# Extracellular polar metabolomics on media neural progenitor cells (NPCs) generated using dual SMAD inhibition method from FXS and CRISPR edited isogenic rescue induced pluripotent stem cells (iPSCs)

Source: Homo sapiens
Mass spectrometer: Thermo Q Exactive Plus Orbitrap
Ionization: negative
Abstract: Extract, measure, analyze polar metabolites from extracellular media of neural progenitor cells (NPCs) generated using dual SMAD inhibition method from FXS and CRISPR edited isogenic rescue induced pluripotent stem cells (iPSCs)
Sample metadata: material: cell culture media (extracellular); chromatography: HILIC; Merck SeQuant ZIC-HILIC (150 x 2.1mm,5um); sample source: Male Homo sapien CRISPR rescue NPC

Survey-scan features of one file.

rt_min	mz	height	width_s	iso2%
5.97	213.077	1.2e5	13	-
5.97	115.014	1.1e5	9	-
5.97	188.093	1.1e5	9	-
5.97	205.073	1.1e5	7	-
5.97	177.041	1.1e5	31	-
5.97	218.104	1.1e5	24	-
5.97	149.035	1.0e5	6	-
5.97	144.019	9.8e4	6	-
5.97	172.070	9.8e4	13	-
5.97	223.073	9.7e4	23	-
5.97	162.030	9.3e4	7	-
5.97	172.051	9.1e4	7	-
5.97	232.084	8.8e4	12	-
5.97	190.061	8.7e4	6	-
5.97	189.041	8.4e4	7	-
5.97	119.043	7.7e4	7	-
5.97	117.045	7.6e4	11	-
5.97	123.030	6.6e4	11	-
5.97	165.066	6.5e4	6	-
5.97	115.050	6.0e4	9	-
5.97	137.071	5.9e4	10	-
5.99	413.052	5.3e5	16	-
5.99	124.050	5.3e5	33	-
5.99	82.040	5.2e5	37	-
5.99	196.010	4.8e5	17	-
5.99	97.039	2.2e5	26	-
5.99	152.045	1.9e5	31	-
5.99	76.003	1.6e5	21	-
5.99	113.034	1.6e5	90	-
5.99	120.019	1.4e5	7	-
5.99	104.024	1.3e5	7	-
5.99	302.001	1.2e5	13	-
5.99	187.097	8.3e4	9	-
5.99	79.029	7.7e4	6	-
5.99	456.092	7.3e4	13	-
5.99	95.009	7.0e4	13	-
5.99	180.077	6.8e4	27	-
5.99	282.252	6.5e4	84	-
5.99	74.991	5.8e4	9	-
6.01	96.008	1.7e5	26	-
6.01	109.028	9.9e4	24	-
6.01	322.009	8.0e4	11	-
6.01	100.003	6.4e4	16	-
6.01	519.155	6.0e4	16	-
6.02	579.208	3.5e5	20	-
6.02	369.976	1.6e5	11	-
6.02	383.057	7.7e4	16	-
6.04	116.927	4.2e5	80	-
6.04	278.124	9.7e4	14	-
6.04	471.024	8.8e4	17	-
6.04	504.189	8.1e4	27	-
6.04	150.055	6.8e4	16	-
6.06	94.991	1.2e5	20	-
6.06	171.102	1.2e5	97	-
6.06	102.018	9.0e4	14	-
6.06	186.113	7.8e4	14	-
6.06	103.002	6.8e4	6	-
6.07	567.012	4.4e5	16	21
6.07	415.028	6.0e4	21	-
6.08	101.023	6.9e5	237	-
6.08	299.066	1.2e5	14	-
6.08	170.081	7.8e4	7	-
6.08	549.000	6.8e4	14	28
6.08	117.054	6.7e4	7	-
6.09	492.032	6.1e4	20	-
6.11	133.051	6.7e5	6	-
6.11	230.104	1.5e5	13	-
6.11	155.035	1.3e5	7	-
6.11	135.019	1.2e5	21	-
6.11	162.030	1.1e5	23	-
6.11	197.082	9.1e4	11	-
6.11	137.071	8.5e4	24	-
6.11	79.029	7.6e4	7	-
6.11	165.066	7.2e4	11	-
6.11	139.039	6.6e4	9	-
6.11	242.078	6.5e4	10	-
6.11	115.029	6.3e4	7	-
6.13	204.089	8.2e4	6	-
6.13	96.044	7.6e4	13	-
6.13	78.973	6.7e4	21	-
6.16	99.007	3.4e5	27	-
6.16	161.008	2.5e5	16	-
6.16	115.050	8.2e4	13	-
6.16	149.993	6.2e4	10	-
6.16	264.018	6.0e4	11	-
6.18	124.970	2.2e5	67	-
6.18	115.014	1.0e5	7	-
6.18	94.040	8.7e4	14	-
6.18	235.953	8.1e4	13	-
6.18	103.002	8.0e4	16	-
6.18	168.049	7.1e4	23	-
6.18	172.051	6.2e4	7	-
6.20	217.071	3.5e5	19	-
6.20	89.036	1.1e5	36	-
6.23	481.161	7.7e4	21	-
6.25	81.044	6.5e5	49	-
6.25	108.019	5.1e5	16	-
6.25	194.905	4.4e5	79	-
6.25	99.019	3.5e5	31	-
6.25	129.055	3.4e5	30	-
6.25	138.066	3.2e5	26	-
6.25	135.055	2.8e5	33	-
6.25	164.046	2.5e5	34	-
6.25	123.019	2.4e5	24	-
6.25	134.071	2.3e5	26	-
6.25	138.030	2.0e5	21	-
6.25	127.050	1.9e5	39	-
6.25	146.054	1.9e5	9	-
6.25	151.061	1.6e5	7	-
6.25	215.067	1.4e5	20	-
6.25	188.093	1.3e5	17	-
6.25	98.035	1.3e5	26	-
6.25	153.030	1.2e5	34	-
6.25	72.992	1.1e5	71	-
6.25	182.046	1.1e5	17	-
6.25	140.045	1.0e5	14	-
6.25	97.003	1.0e5	13	-
6.25	136.014	1.0e5	6	-
6.25	171.040	9.9e4	14	-
6.25	218.068	9.2e4	14	-
6.25	137.986	9.2e4	29	-
6.25	154.061	8.8e4	14	-
6.25	127.075	8.2e4	21	-
6.25	272.883	7.8e4	76	-
6.25	95.060	7.1e4	9	-
6.25	94.985	6.7e4	6	-
6.25	155.045	6.1e4	17	-
6.25	256.084	5.6e4	4	-
6.25	245.079	5.6e4	4	-
6.28	79.956	3.2e5	17	-
6.28	94.976	2.2e5	17	-
6.28	94.003	2.2e5	16	-
6.28	243.062	1.7e5	16	-
6.28	180.033	1.5e5	86	-
6.28	195.905	9.7e4	53	-
6.28	117.927	6.6e4	11	-
6.30	194.939	2.8e5	36	-
6.30	74.992	9.2e4	41	-
6.30	156.066	6.4e4	7	-
6.32	239.070	9.4e4	23	-
6.32	209.934	7.0e4	6	-
6.32	287.912	5.7e4	19	-
6.32	119.975	5.7e4	6	-
6.32	181.071	5.6e4	13	-
6.35	94.983	1.5e5	6	-
6.35	134.972	1.0e5	36	-
6.35	109.028	9.7e4	64	-
6.35	146.045	7.2e4	6	-
6.37	243.100	1.6e5	5	-
6.37	148.062	1.5e5	43	-
6.37	229.084	1.3e5	6	-
6.37	226.073	1.2e5	7	-
6.37	224.094	1.2e5	7	-
6.37	167.057	1.2e5	94	-
6.37	151.025	1.1e5	14	-
6.37	150.041	1.0e5	34	-
6.37	222.078	9.2e4	6	-
6.37	116.065	8.3e4	13	-
6.37	266.116	8.1e4	13	-
6.37	172.949	8.1e4	11	-
6.37	170.081	7.7e4	7	-
6.38	252.100	9.5e4	7	-
6.38	269.116	9.1e4	6	-
6.39	186.078	6.0e5	7	-
6.39	175.062	5.8e5	34	-
6.39	189.077	4.3e5	9	-
6.39	172.062	4.2e5	6	-
6.39	198.078	4.0e5	9	-
6.39	187.062	3.9e5	6	-
6.39	160.051	3.2e5	7	-
6.39	202.073	3.1e5	9	-
6.39	119.024	3.0e5	6	-
6.39	225.089	2.9e5	5	-
6.39	210.078	2.8e5	6	-
6.39	184.062	2.7e5	7	-
6.39	190.073	2.6e5	9	-
6.39	116.024	2.3e5	6	-
6.39	196.062	2.3e5	4	-
6.39	201.077	2.2e5	9	-
6.39	185.082	2.2e5	9	-
6.39	110.975	2.2e5	81	-
6.39	212.094	2.2e5	7	-
6.39	188.057	2.1e5	7	-
6.39	150.030	2.1e5	7	-
6.39	133.059	2.0e5	6	-
6.39	158.071	2.0e5	6	-
6.39	200.094	1.9e5	9	-
6.39	200.057	1.8e5	7	-
6.39	174.066	1.8e5	7	-
6.39	203.093	1.8e5	6	-
6.39	164.082	1.8e5	10	-
6.39	148.014	1.5e5	101	-
6.39	120.019	1.5e5	7	-
6.39	199.073	1.5e5	7	-
6.39	255.100	1.4e5	6	-
6.39	158.035	1.4e5	7	-
6.39	176.046	1.4e5	7	-
6.39	199.062	1.4e5	9	-
6.39	213.078	1.3e5	6	-
6.39	205.073	1.2e5	7	-
6.39	118.003	1.2e5	23	-
6.39	126.055	1.0e5	88	-
6.39	248.080	1.0e5	31	-
6.39	140.045	1.0e5	4	-
6.39	149.035	9.6e4	14	-
6.39	140.034	9.5e4	40	-
6.39	154.061	9.5e4	14	-
6.39	187.073	9.3e4	14	-
6.39	148.990	9.2e4	41	-
6.39	197.082	9.1e4	6	-
6.39	220.083	8.4e4	4	-
6.39	257.116	8.3e4	7	-
6.39	215.056	8.1e4	33	-
6.39	154.959	7.8e4	10	-
6.39	226.109	6.8e4	10	-
6.39	238.073	6.6e4	4	-
6.39	136.998	6.6e4	26	-
6.39	162.041	6.1e4	9	-
6.39	254.105	6.1e4	9	-
6.39	276.101	6.1e4	6	-
6.39	231.088	5.8e4	6	-
6.39	226.084	5.7e4	6	-
6.42	130.022	9.1e4	10	-
6.44	117.068	1.6e5	13	-
6.44	118.075	1.5e5	14	-
6.44	123.901	1.5e5	77	-
6.44	312.019	6.9e4	14	-
6.44	139.039	5.8e4	6	-
6.47	94.976	1.7e5	13	-
6.47	173.056	1.1e5	14	-
6.47	376.152	6.3e4	16	-
6.49	187.097	2.4e5	20	-
6.49	123.978	1.5e5	49	-
6.49	291.037	7.6e4	14	-
6.49	364.889	7.6e4	30	37
6.49	234.041	5.7e4	10	-
6.49	313.931	1.1e5	38	-
6.51	339.200	2.8e5	75	-
6.51	255.133	2.1e5	13	-
6.51	326.188	1.2e5	74	-
6.51	94.991	1.1e5	6	-
6.51	110.043	8.3e4	7	-
6.51	235.953	7.3e4	27	-
6.51	292.034	6.3e4	16	-
6.51	174.946	6.2e4	13	-
6.51	136.935	6.0e4	9	-
6.54	108.038	3.9e5	7	-
6.54	225.089	2.9e5	3	-
6.54	174.066	2.7e5	6	-
6.54	228.089	2.7e5	3	-
6.54	211.073	2.2e5	6	-
6.54	162.077	2.1e5	7	-
6.54	147.030	2.0e5	20	-
6.54	135.030	1.9e5	7	-
6.54	120.019	1.9e5	7	-
6.54	158.071	1.8e5	9	-
6.54	169.051	1.7e5	6	-
6.54	239.105	1.6e5	3	-
6.54	191.093	1.6e5	7	-
6.54	94.003	1.5e5	14	-
6.54	243.100	1.4e5	6	-
6.54	229.084	1.4e5	3	-
6.54	242.104	1.4e5	28	-
6.54	147.055	1.4e5	6	-
6.54	230.068	1.3e5	6	-
6.54	135.019	1.3e5	14	-
6.54	232.084	1.3e5	4	-
6.54	122.071	1.2e5	13	-
6.54	223.073	1.1e5	5	-
6.54	170.046	1.1e5	7	-
6.54	215.093	1.1e5	7	-
6.54	227.104	1.0e5	7	-
6.54	218.104	1.0e5	10	-
6.54	251.105	1.0e5	6	-
6.54	227.068	9.2e4	4	-
6.54	266.116	9.2e4	4	-
6.54	229.072	8.7e4	56	-
6.54	234.099	7.9e4	4	-
6.54	197.082	7.8e4	6	-
6.54	207.051	7.7e4	6	-
6.54	258.099	7.0e4	4	-
6.54	138.055	6.7e4	14	-
6.54	221.067	6.6e4	7	-
6.54	167.045	6.2e4	9	-
6.54	233.104	6.0e4	4	-
6.54	280.095	5.8e4	4	-
6.54	241.072	5.6e4	53	-
6.56	312.172	1.3e5	75	-
6.56	253.117	9.0e4	6	-
6.56	103.002	8.2e4	16	-
6.56	115.050	5.6e4	10	-
6.59	133.051	4.3e5	4	-
6.59	297.153	3.0e5	76	-
6.59	76.003	1.4e5	10	-
6.59	115.014	9.0e4	7	-
6.59	168.049	7.9e4	9	-
6.59	311.169	6.6e5	76	-
6.61	411.089	8.9e4	76	-
6.61	153.055	7.0e4	10	-
6.61	195.051	5.9e4	16	-
6.61	251.101	6.8e4	4	-
6.63	358.064	1.7e5	16	10
6.63	343.064	5.7e4	53	-
6.66	79.956	2.1e5	9	-
6.66	170.081	7.0e4	10	-
6.68	91.029	6.9e5	9	-
6.68	133.051	4.2e5	7	-
6.68	169.097	3.4e5	76	-
6.68	135.030	1.4e5	10	-
6.68	132.029	1.2e5	14	-
6.68	156.056	1.1e5	7	-
6.68	213.077	8.6e4	6	-
6.68	172.949	8.1e4	7	-
6.68	142.040	8.1e4	6	-
6.68	317.112	7.5e4	10	-
6.68	223.039	6.0e4	34	-
6.68	215.056	6.0e4	9	-
6.68	149.035	6.0e4	6	-
6.70	288.021	4.0e5	13	-
6.70	235.121	1.8e5	83	-
6.70	158.046	1.4e5	6	-
6.70	180.057	1.4e5	9	-
6.70	174.067	9.8e4	6	-
6.70	194.012	8.7e4	40	-
6.70	134.017	8.2e4	14	-
6.70	221.154	7.9e4	87	-
6.70	220.101	7.9e4	23	-
6.70	140.045	7.7e4	6	-
6.70	204.088	7.0e4	7	-
6.70	199.073	6.9e4	6	-
6.70	175.954	6.3e4	10	-
6.70	156.066	6.0e4	7	-
6.73	93.033	6.7e5	130	-
6.73	105.018	5.3e5	19	-
6.73	139.006	2.7e5	76	-
6.73	140.071	2.2e5	101	-
6.73	94.976	1.7e5	14	-
6.73	135.011	1.7e5	80	-
6.73	128.009	1.4e5	14	-
6.73	163.985	1.3e5	17	-
6.73	433.010	1.2e5	14	-
6.73	103.998	1.2e5	94	-
6.73	89.013	7.9e4	6	-
6.73	211.073	7.2e4	7	-
6.73	281.108	7.0e4	54	-
6.73	95.060	6.4e4	11	-
6.73	158.035	6.2e4	6	-
6.75	413.999	4.4e5	14	-
6.75	342.120	2.3e5	10	-
6.75	405.105	2.0e5	14	-
6.75	252.088	1.1e5	13	-
6.75	146.024	1.0e5	87	-
6.75	184.007	1.0e5	10	-
6.75	484.880	8.4e4	43	-
6.75	298.156	6.4e4	71	-
6.78	163.039	4.0e5	13	-
6.78	119.049	2.7e5	13	-
6.78	265.148	2.6e5	77	-
6.78	440.148	1.8e5	16	-
6.78	166.017	1.5e5	69	-
6.78	586.180	1.3e5	13	-
6.78	403.173	1.0e5	9	-
6.78	92.974	1.0e5	19	-
6.78	107.049	9.1e4	20	-
6.78	258.044	8.3e4	11	-
6.78	265.044	5.8e4	13	-
6.78	325.184	6.0e5	77	-
6.78	336.022	1.2e5	14	-
6.78	522.183	1.1e5	13	-
6.80	432.009	5.2e5	13	-
6.80	391.155	3.6e5	16	5
6.80	135.970	2.9e5	96	-
6.80	399.097	2.8e5	9	6
6.80	145.061	1.4e5	21	-
6.80	150.055	1.4e5	17	-
6.80	447.164	1.3e5	14	-
6.80	134.060	1.2e5	20	-
6.80	196.028	1.1e5	29	-
6.80	415.000	1.1e5	11	-
6.80	140.034	1.0e5	41	-
6.80	136.990	9.6e4	74	-
6.80	594.211	8.7e4	13	-
6.80	177.040	8.3e4	19	-
6.80	366.053	7.7e4	34	-
6.80	281.045	7.6e4	20	-
6.80	179.034	7.5e4	26	-
6.80	115.051	6.5e4	17	-
6.80	385.129	5.6e4	11	-
6.82	202.048	5.6e5	20	-
6.82	133.051	5.1e5	9	-
6.82	135.044	5.0e5	30	-
6.82	94.003	2.2e5	7	-
6.82	135.067	1.3e5	16	-
6.82	140.045	1.3e5	7	-
6.82	212.056	1.2e5	16	-
6.82	146.054	1.2e5	7	-
6.82	181.063	1.1e5	13	-
6.82	290.008	1.0e5	19	-
6.82	203.057	1.0e5	21	-
6.82	104.024	1.0e5	6	-
